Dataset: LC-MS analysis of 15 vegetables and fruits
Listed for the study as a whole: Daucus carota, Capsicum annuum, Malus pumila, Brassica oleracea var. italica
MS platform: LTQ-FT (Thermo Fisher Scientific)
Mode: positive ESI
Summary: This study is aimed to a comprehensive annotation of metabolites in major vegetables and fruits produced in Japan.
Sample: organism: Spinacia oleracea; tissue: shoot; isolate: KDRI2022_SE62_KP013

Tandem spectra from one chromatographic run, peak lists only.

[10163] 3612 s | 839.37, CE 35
493.31   25.4
500.08   33.5
542.13   36.5
613.52   25.2
651.48   30.4
666.41   49.3
677.17   89.6
685.20   47.8
758.94   41.6
789.59   26.3
793.34   27.7
807.42   100.0
820.25   54.7
821.06   96.2

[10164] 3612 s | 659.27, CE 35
520.14   3.1
536.23   9.2
609.18   18.5
627.15   42.6
641.14   100.0

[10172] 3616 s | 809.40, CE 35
423.27   33.6
437.52   75.1
439.19   34.2
455.31   34.0
506.12   24.1
676.53   33.5
715.27   39.2
745.21   34.4
759.26   34.1
763.55   31.6
773.23   34.9
777.33   69.1
791.08   100.0
791.91   34.6

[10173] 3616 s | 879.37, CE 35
653.23   14.1
671.20   32.8
703.19   6.7
710.26   3.8
724.20   9.2
756.19   8.0
829.23   4.8
847.14   100.0

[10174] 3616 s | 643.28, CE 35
478.29   3.3
520.21   6.0
522.18   100.0
593.18   4.6
611.15   28.7
625.15   35.4

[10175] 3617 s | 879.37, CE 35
653.17   8.5
654.28   15.1
671.20   23.0
672.32   34.4
703.19   4.6
704.22   5.3
724.16   7.1
725.25   10.7
756.25   6.0
757.23   8.0
829.39   4.3
830.27   4.6
847.21   50.3
848.30   100.0

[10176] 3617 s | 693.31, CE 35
504.24   5.3
506.30   5.2
522.28   3.5
536.16   74.2
629.26   4.8
643.13   3.3
657.28   4.6
661.13   100.0
675.12   6.1

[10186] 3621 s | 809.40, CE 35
473.55   40.2
615.25   43.1
622.07   41.3
629.41   45.4
647.44   59.5
652.28   46.9
689.44   60.9
708.33   50.0
750.23   59.4
763.40   61.3
777.17   100.0
785.84   70.2
790.52   45.1
791.58   93.6

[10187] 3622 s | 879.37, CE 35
548.30   3.2
653.21   14.4
671.26   32.5
703.16   6.3
710.33   3.2
724.27   10.8
756.16   9.3
829.29   6.1
847.14   100.0

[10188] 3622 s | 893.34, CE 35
460.19   13.5
492.16   43.0
569.26   11.4
595.27   53.7
601.23   18.9
613.22   22.8
626.61   9.3
627.32   66.8
645.07   15.6
770.24   10.9
843.20   41.4
860.63   9.8
861.25   100.0
875.28   20.2

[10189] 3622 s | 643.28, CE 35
478.33   4.8
520.25   8.8
522.22   100.0
593.28   7.5
611.26   51.8
625.18   54.5

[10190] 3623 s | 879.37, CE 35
653.37   4.2
654.33   13.1
671.29   19.2
672.31   30.2
703.27   3.2
704.28   8.8
711.31   3.5
724.32   4.4
725.35   14.7
757.25   7.2
830.26   4.9
847.32   37.3
848.26   100.0
862.34   3.7

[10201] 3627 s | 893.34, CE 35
460.27   10.4
492.22   33.1
569.15   8.5
595.21   43.8
601.13   18.9
613.16   21.1
627.22   57.1
645.22   9.3
770.16   9.7
825.19   6.1
843.18   36.7
849.11   6.9
861.13   100.0
875.13   20.5

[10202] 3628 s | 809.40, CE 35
335.11   5.6
439.18   12.0
443.21   7.1
457.05   7.7
509.36   5.4
527.16   98.2
545.27   100.0
596.25   13.6
681.97   6.9
760.45   5.8
775.35   7.6
778.47   25.3
791.44   19.5
792.29   10.6

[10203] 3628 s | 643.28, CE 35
478.17   5.0
520.17   10.0
522.21   100.0
567.30   3.3
593.25   9.2
599.19   4.6
611.17   90.9
625.22   73.9

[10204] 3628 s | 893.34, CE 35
461.14   12.8
492.17   16.5
493.22   31.8
595.31   22.6
596.26   51.1
602.18   18.2
614.21   24.7
627.19   23.4
628.21   62.6
844.30   33.2
850.19   13.5
861.35   23.6
862.25   100.0
876.23   23.5

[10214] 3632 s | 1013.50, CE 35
510.57   21.8
634.96   13.0
646.50   17.9
653.47   29.4
661.45   7.1
700.21   14.7
824.51   27.5
852.40   15.5
963.40   13.8
969.77   11.0
980.42   25.8
981.31   14.0
989.69   18.5
995.73   100.0

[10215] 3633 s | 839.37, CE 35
431.35   37.9
577.48   35.5
663.30   51.5
738.89   39.9
778.47   64.8
784.17   39.1
785.49   50.2
791.73   38.1
797.31   33.3
802.08   47.3
803.45   100.0
807.28   72.5
811.78   32.7
819.91   39.6

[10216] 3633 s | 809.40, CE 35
317.17   16.2
335.23   6.2
439.26   12.1
493.53   10.9
527.16   100.0
545.34   78.7
559.78   8.7
634.03   7.0
683.01   20.4
736.00   36.5
746.17   10.5
778.41   18.1
782.52   12.8
792.44   24.1

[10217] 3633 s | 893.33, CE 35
460.27   12.9
492.18   37.7
595.23   62.7
600.96   21.9
613.25   24.0
627.19   71.3
645.17   12.2
717.23   14.5
825.03   8.2
843.14   32.6
849.13   8.5
860.64   7.9
861.29   100.0
875.35   21.0

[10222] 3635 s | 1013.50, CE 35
468.87   24.7
523.39   81.8
569.63   63.3
633.19   30.2
851.75   24.8
880.89   75.3
915.04   39.7
937.32   30.5
945.72   44.7
963.06   36.6
969.44   45.1
977.25   53.6
988.14   100.0
995.28   57.9

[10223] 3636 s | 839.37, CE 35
289.30   19.0
530.19   25.8
673.26   21.0
677.45   39.4
705.54   43.9
707.28   18.1
763.11   62.0
795.11   20.3
803.25   20.6
807.01   65.7
807.67   20.9
820.41   20.0
821.38   91.9
823.59   100.0

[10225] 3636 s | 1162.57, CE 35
684.86   29.7
740.64   38.1
800.46   66.5
1060.38   34.1
1068.06   30.7
1085.46   81.9
1090.39   43.2
1124.94   62.1
1126.02   47.6
1126.86   100.0
1129.20   32.0
1135.64   31.8
1143.88   49.2
1144.48   72.8

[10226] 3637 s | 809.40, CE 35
261.14   14.9
323.25   7.3
439.15   12.2
483.05   9.6
527.37   100.0
545.21   60.1
626.58   9.2
738.64   6.8
760.11   8.8
774.93   7.1
778.23   17.1
791.47   7.2
792.47   27.8
797.47   11.5

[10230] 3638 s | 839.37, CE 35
313.28   34.0
467.28   31.9
599.45   37.7
641.30   49.9
657.82   34.8
677.23   50.4
756.96   48.0
760.06   40.2
789.14   36.3
793.50   54.7
807.29   48.5
820.51   100.0
821.15   57.7
824.36   45.0

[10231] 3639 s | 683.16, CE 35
323.12   6.6
345.07   7.8
361.06   100.0

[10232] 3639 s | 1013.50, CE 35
623.62   58.8
699.19   11.3
779.26   19.5
851.22   43.3
855.75   7.7
913.61   25.4
967.51   25.2
981.24   31.3
995.30   74.9
998.64   100.0

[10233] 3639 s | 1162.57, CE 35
438.14   21.9
494.50   14.6
779.29   24.4
837.13   22.2
964.33   69.2
965.98   35.2
986.18   29.9
1004.85   51.1
1033.85   18.1
1089.67   76.4
1103.27   34.8
1110.13   16.1
1120.45   100.0
1146.68   35.3

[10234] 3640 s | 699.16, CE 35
260.08   9.6
314.08   4.1
331.02   4.4
332.03   3.8
335.06   3.1
347.07   100.0
353.01   12.9

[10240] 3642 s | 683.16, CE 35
323.01   6.8
345.15   3.4
361.07   100.0
